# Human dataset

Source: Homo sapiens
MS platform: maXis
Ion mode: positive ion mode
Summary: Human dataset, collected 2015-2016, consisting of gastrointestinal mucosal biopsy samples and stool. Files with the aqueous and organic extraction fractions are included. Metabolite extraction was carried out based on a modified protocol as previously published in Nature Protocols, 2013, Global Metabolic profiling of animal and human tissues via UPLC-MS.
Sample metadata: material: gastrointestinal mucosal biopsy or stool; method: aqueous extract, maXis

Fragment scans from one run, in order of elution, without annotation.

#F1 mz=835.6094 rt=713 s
• 45.002 → 20
• 129.104 → 22
• 184.072 → 53
• 186.074 → 22
• 213.965 → 20
• 259.093 → 21
• 259.913 → 19
• 283.994 → 23
• 819.627 → 21
• 835.609 → 999

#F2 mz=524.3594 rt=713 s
• 144.078 → 53
• 264.794 → 61
• 273.174 → 54
• 289.167 → 111
• 376.214 → 60
• 377.208 → 65
• 378.213 → 52
• 390.249 → 52
• 420.369 → 53
• 524.359 → 999

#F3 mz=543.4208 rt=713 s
• 95.956 → 34
• 133.107 → 30
• 141.162 → 27
• 177.995 → 28
• 316.093 → 33
• 371.246 → 37
• 375.193 → 27
• 377.207 → 29
• 457.313 → 26
• 543.422 → 999

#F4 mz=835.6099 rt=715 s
• 184.074 → 32
• 202.940 → 12
• 215.232 → 11
• 270.286 → 14
• 284.004 → 11
• 302.277 → 11
• 370.216 → 11
• 479.310 → 11
• 704.947 → 11
• 835.608 → 999

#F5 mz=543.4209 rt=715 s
• 158.075 → 23
• 232.002 → 23
• 276.897 → 23
• 313.100 → 24
• 333.185 → 29
• 370.070 → 25
• 393.093 → 25
• 468.372 → 29
• 485.247 → 24
• 543.419 → 999

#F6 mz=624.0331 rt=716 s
• 477.989 → 43
• 540.005 → 112
• 622.029 → 999

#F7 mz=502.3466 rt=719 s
• 113.960 → 63
• 135.116 → 53
• 178.127 → 61
• 218.099 → 53
• 333.201 → 93
• 348.043 → 53
• 377.202 → 58
• 499.393 → 97
• 500.400 → 115
• 502.347 → 999

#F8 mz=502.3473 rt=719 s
• 133.085 → 101
• 175.103 → 66
• 310.215 → 57
• 333.187 → 140
• 349.185 → 82
• 479.336 → 62
• 499.392 → 175
• 500.357 → 92
• 500.400 → 170
• 502.345 → 999

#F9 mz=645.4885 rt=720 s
• 143.120 → 28
• 184.886 → 34
• 187.006 → 29
• 307.097 → 35
• 345.274 → 26
• 426.940 → 29
• 485.737 → 29
• 488.598 → 27
• 575.397 → 39
• 645.489 → 999

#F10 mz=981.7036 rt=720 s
• 102.092 → 36
• 117.090 → 55
• 159.983 → 48
• 177.110 → 50
• 264.267 → 36
• 452.150 → 37
• 537.414 → 36
• 587.596 → 35
• 764.042 → 41
• 981.704 → 999

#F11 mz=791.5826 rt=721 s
• 120.084 → 16
• 184.071 → 109
• 185.077 → 15
• 189.007 → 15
• 470.456 → 15
• 605.545 → 31
• 606.551 → 66
• 671.982 → 16
• 729.455 → 14
• 791.584 → 999

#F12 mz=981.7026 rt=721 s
• 184.886 → 34
• 206.058 → 31
• 223.157 → 37
• 263.105 → 27
• 586.353 → 30
• 595.898 → 28
• 756.545 → 27
• 824.437 → 27
• 863.938 → 28
• 981.704 → 999

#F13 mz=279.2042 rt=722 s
• 122.034 → 124
• 149.022 → 999
• 150.030 → 144
• 151.146 → 110
• 163.167 → 133
• 180.085 → 98
• 186.151 → 110
• 196.889 → 108
• 235.882 → 111
• 274.933 → 116

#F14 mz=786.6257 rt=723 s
• 169.195 → 64
• 175.131 → 60
• 177.109 → 85
• 178.114 → 57
• 184.072 → 999
• 185.078 → 142
• 257.248 → 170
• 301.274 → 64
• 403.337 → 56
• 786.622 → 62

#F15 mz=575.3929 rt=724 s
• 146.091 → 124
• 327.237 → 94
• 333.184 → 165
• 334.193 → 107
• 341.312 → 103
• 377.204 → 124
• 419.219 → 116
• 477.284 → 94
• 486.657 → 103
• 575.392 → 999

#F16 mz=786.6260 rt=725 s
• 169.195 → 114
• 177.112 → 155
• 184.072 → 999
• 213.217 → 84
• 257.247 → 122
• 301.269 → 61
• 403.341 → 63
• 604.545 → 72
• 605.556 → 78
• 786.619 → 99

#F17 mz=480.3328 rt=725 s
• 102.069 → 155
• 146.091 → 124
• 158.115 → 124
• 175.132 → 134
• 203.115 → 134
• 231.122 → 128
• 289.159 → 163
• 339.287 → 184
• 457.317 → 122
• 480.335 → 999

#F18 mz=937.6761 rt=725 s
• 177.113 → 21
• 183.150 → 22
• 204.088 → 44
• 257.248 → 23
• 258.834 → 20
• 300.290 → 22
• 478.326 → 28
• 744.119 → 23
• 762.631 → 21
• 937.677 → 999

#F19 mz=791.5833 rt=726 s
• 125.030 → 9
• 178.114 → 15
• 184.072 → 44
• 257.251 → 11
• 281.190 → 9
• 604.537 → 8
• 605.547 → 24
• 606.549 → 9
• 789.615 → 8
• 791.583 → 999

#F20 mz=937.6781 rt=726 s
• 133.084 → 17
• 169.197 → 21
• 204.087 → 27
• 271.090 → 21
• 304.094 → 16
• 317.165 → 16
• 601.613 → 17
• 666.407 → 16
• 920.255 → 16
• 937.678 → 999

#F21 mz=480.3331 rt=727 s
• 102.077 → 86
• 152.054 → 83
• 157.102 → 80
• 173.125 → 77
• 183.990 → 91
• 289.164 → 94
• 301.276 → 107
• 447.298 → 81
• 478.344 → 101
• 480.331 → 999

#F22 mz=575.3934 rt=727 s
• 111.074 → 92
• 144.001 → 93
• 260.940 → 88
• 289.160 → 95
• 295.226 → 90
• 334.188 → 96
• 375.201 → 88
• 385.247 → 89
• 505.320 → 92
• 575.395 → 999

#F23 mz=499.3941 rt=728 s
• 104.109 → 40
• 115.965 → 40
• 166.089 → 53
• 228.136 → 54
• 286.972 → 43
• 369.217 → 46
• 391.733 → 42
• 399.276 → 42
• 448.862 → 52
• 499.393 → 999

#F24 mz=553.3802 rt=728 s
• 102.068 → 101
• 289.165 → 138
• 333.192 → 113
• 377.210 → 171
• 378.208 → 157
• 384.754 → 105
• 447.284 → 108
• 497.281 → 116
• 551.632 → 103
• 553.378 → 999

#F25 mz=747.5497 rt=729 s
• 111.112 → 17
• 157.987 → 22
• 184.070 → 240
• 185.075 → 28
• 305.244 → 17
• 425.288 → 21
• 605.550 → 21
• 651.984 → 19
• 744.513 → 18
• 747.551 → 999

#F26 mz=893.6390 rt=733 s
• 114.128 → 12
• 133.091 → 10
• 213.218 → 12
• 302.280 → 11
• 345.237 → 12
• 454.307 → 10
• 722.750 → 12
• 803.208 → 11
• 891.824 → 12
• 893.641 → 999

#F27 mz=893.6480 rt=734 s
• 89.059 → 12
• 133.102 → 9
• 169.189 → 9
• 177.109 → 9
• 188.896 → 9
• 214.231 → 11
• 257.244 → 21
• 367.142 → 9
• 889.704 → 13
• 893.648 → 999

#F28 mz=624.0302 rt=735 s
• 477.986 → 50
• 540.002 → 118
• 558.012 → 41
• 622.026 → 999

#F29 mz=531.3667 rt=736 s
• 289.155 → 67
• 290.218 → 47
• 333.188 → 158
• 389.211 → 54
• 390.300 → 52
• 498.405 → 47
• 505.341 → 48
• 528.614 → 48
• 529.504 → 47
• 531.366 → 999

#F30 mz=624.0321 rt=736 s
• 477.987 → 53
• 540.005 → 114
• 558.015 → 42
• 622.029 → 999
